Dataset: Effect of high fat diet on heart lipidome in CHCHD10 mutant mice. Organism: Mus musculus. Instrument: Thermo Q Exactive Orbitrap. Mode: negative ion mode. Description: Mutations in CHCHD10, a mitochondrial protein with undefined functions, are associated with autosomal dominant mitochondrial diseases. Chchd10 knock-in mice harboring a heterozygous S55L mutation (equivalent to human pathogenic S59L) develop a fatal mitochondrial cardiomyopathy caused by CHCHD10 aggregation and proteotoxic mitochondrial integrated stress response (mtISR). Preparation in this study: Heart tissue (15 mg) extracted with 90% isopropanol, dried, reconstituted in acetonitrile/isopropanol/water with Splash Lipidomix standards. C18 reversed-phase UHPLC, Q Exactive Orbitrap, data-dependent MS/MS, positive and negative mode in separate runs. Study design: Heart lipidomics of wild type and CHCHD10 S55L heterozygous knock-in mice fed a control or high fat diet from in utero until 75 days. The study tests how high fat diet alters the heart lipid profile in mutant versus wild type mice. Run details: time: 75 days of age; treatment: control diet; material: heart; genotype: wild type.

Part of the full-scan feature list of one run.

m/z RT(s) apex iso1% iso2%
700.345 299 7.4e4 - -
878.501 299 6.8e4 37 -
794.260 299 6.1e4 - -
539.318 299 5.7e4 - -
712.256 299 5.1e4 - -
343.228 299 4.5e4 - -
1247.650 300 3.7e5 84 31
758.261 300 3.6e5 25 66
696.292 300 3.6e5 - -
670.290 300 2.3e5 34 -
1231.633 300 2.0e5 55 -
1196.653 300 1.9e5 84 30
826.248 300 1.4e5 46 61
1315.640 300 1.4e5 65 -
1169.633 300 1.3e5 58 55
1309.619 300 1.2e5 - -
765.295 300 1.1e5 39 -
656.358 300 1.1e5 - -
1299.620 300 8.4e4 - -
410.237 300 7.8e4 - -
523.246 300 5.6e4 - -
241.181 300 5.4e4 - -
852.251 300 5.2e4 - -
1331.612 300 5.0e4 - -
762.282 300 4.7e4 - -
656.321 301 2.3e5 - -
485.069 301 2.1e5 32 -
764.281 301 1.5e5 - -
1264.638 301 1.1e5 68 -
713.378 301 9.5e4 - -
762.256 301 8.5e4 30 -
1263.624 301 8.4e4 - -
1332.621 301 8.0e4 - -
726.311 301 7.6e4 - -
722.260 301 6.9e4 - -
832.267 301 6.5e4 - -
1327.596 301 6.4e4 - -
799.265 301 6.1e4 - -
894.236 301 6.1e4 - -
1377.605 301 5.3e4 - -
373.010 301 4.7e4 - -
555.273 301 4.6e4 - -
697.310 303 2.5e5 42 -
810.276 303 2.2e5 37 8
757.257 303 1.6e5 - -
233.155 303 1.5e5 18 -
800.277 303 1.2e5 37 -
816.293 303 1.2e5 49 -
914.372 303 1.0e5 - -
749.278 303 7.9e4 - -
397.226 303 7.8e4 - -
825.246 303 7.0e4 - -
738.277 303 6.5e4 - -
699.364 303 6.4e4 - -
691.341 303 6.4e4 38 -
713.284 303 6.3e4 - -
652.326 303 5.4e4 - -
231.087 303 5.3e4 - -
753.410 303 4.5e4 - -
386.237 304 2.7e5 20 -
645.305 304 1.6e5 - -
727.298 304 7.1e4 - -
784.262 304 7.0e4 - -
257.114 304 4.9e4 - -
271.228 305 4.8e4 - -
892.518 306 7.3e4 65 -
570.284 307 3.2e5 41 7
393.172 307 1.1e5 20 -
410.162 309 1.1e5 16 -
295.228 312 2.9e5 29 -
653.302 312 2.3e5 36 -
718.289 312 1.3e5 - -
575.261 312 1.1e5 - -
734.261 312 8.5e4 - -
868.518 312 7.8e4 - -
711.211 312 6.2e4 - -
640.249 312 5.2e4 - -
1221.570 312 4.9e4 - -
578.302 313 3.5e5 30 39
640.302 313 3.2e5 28 -
608.238 313 2.7e5 - -
1155.664 313 2.2e5 64 35
624.202 313 2.2e5 27 -
1131.664 313 2.1e5 79 -
1159.596 313 1.5e5 84 -
724.306 313 1.3e5 52 -
323.190 313 1.3e5 - -
614.248 313 1.1e5 - -
303.233 313 1.1e5 - -
1032.559 313 1.0e5 - -
1165.586 313 1.0e5 - -
1223.650 313 6.2e4 - -
624.176 313 4.6e4 - -
654.237 314 4.3e5 36 -
1135.597 314 3.0e5 69 27
327.233 314 2.2e5 34 -
640.326 314 1.9e5 - -
672.292 314 1.6e5 - -
665.205 314 1.4e5 58 -
712.223 314 1.3e5 - -
850.470 314 1.2e5 59 -
670.209 314 1.2e5 - -
1139.531 314 1.1e5 - -
669.204 314 1.1e5 - -
1087.520 314 1.1e5 - -
1203.584 314 1.1e5 - -
708.289 314 1.0e5 - -
1592.892 314 9.9e4 - -
523.970 314 9.8e4 - -
524.596 314 9.8e4 - -
520.270 314 9.4e4 - -
1133.516 314 8.8e4 40 -
622.177 314 8.4e4 - -
598.210 314 6.8e4 - -
672.208 315 1.8e5 51 74
722.223 315 1.4e5 25 -
676.226 315 1.1e5 - -
738.197 315 9.9e4 - -
523.957 315 9.9e4 - -
1147.541 315 9.2e4 - -
736.262 315 7.6e4 - -
638.259 315 6.5e4 - -
646.289 315 5.6e4 - -
660.253 317 4.4e5 29 7
644.237 317 2.7e5 39 -
582.236 317 1.9e5 30 -
1017.595 317 1.2e5 51 -
625.230 317 1.1e5 - -
728.241 317 1.0e5 37 -
677.244 317 9.2e4 - -
611.313 317 7.8e4 - -
673.308 317 6.9e4 - -
1166.990 317 6.5e4 - -
786.276 317 5.8e4 - -
790.212 317 5.2e4 - -
319.228 318 7.7e4 - -
1156.521 318 6.6e4 - -
744.215 318 4.8e4 - -
611.262 319 4.5e4 - -
343.228 320 1.4e5 - -
1107.663 320 9.2e4 - -
241.181 320 9.0e4 - -
478.294 320 8.5e4 - -
565.273 320 7.3e4 - -
581.321 321 3.6e5 30 10
504.309 321 3.5e5 - -
616.303 321 2.3e5 25 -
554.302 321 2.0e5 56 43
700.306 321 1.7e5 - -
533.288 321 1.3e5 42 -
648.292 321 1.0e5 - -
694.289 321 1.0e5 33 -
684.289 321 8.7e4 - -
1083.662 321 7.5e4 62 -
712.262 321 6.0e4 - -
309.171 321 4.7e4 - -
1043.611 322 4.7e5 63 17
557.288 322 1.4e5 34 -
291.160 322 8.9e4 - -
410.162 322 8.7e4 - -
606.302 322 7.6e4 - -
710.260 322 6.0e4 - -
682.334 324 1.4e5 42 -
1111.597 324 9.2e4 89 -
1094.630 324 7.1e4 - -
604.319 324 6.1e4 - -
654.341 325 1.8e5 39 13
631.337 325 1.0e5 27 -
554.325 325 6.2e4 - -
1025.564 326 4.4e5 58 15
433.236 326 2.3e5 23 -
1047.546 326 2.0e5 69 -
647.320 326 2.0e5 - -
598.256 326 1.6e5 36 -
1001.564 326 1.6e5 52 -
630.236 326 1.4e5 34 -
584.238 326 1.3e5 - -
620.237 326 1.1e5 - -
1023.546 326 1.1e5 45 -
303.233 326 6.9e4 - -
698.224 326 6.4e4 - -
600.203 326 5.6e4 - -
704.242 326 5.5e4 - -
585.257 327 3.5e5 27 -
636.254 327 2.1e5 53 -
620.261 327 1.4e5 - -
558.237 327 7.5e4 42 -
653.244 327 6.4e4 - -
652.227 327 5.5e4 - -
616.326 327 4.7e4 35 -
367.216 328 1.0e5 - -
503.317 328 4.7e4 - -
653.302 331 3.4e5 34 12
267.197 331 1.3e5 - -
637.330 331 9.2e4 54 -
566.313 332 4.6e4 - -
612.254 332 4.5e4 - -
554.302 333 3.7e5 36 28
616.303 333 3.0e5 38 -
1083.664 333 2.4e5 74 25
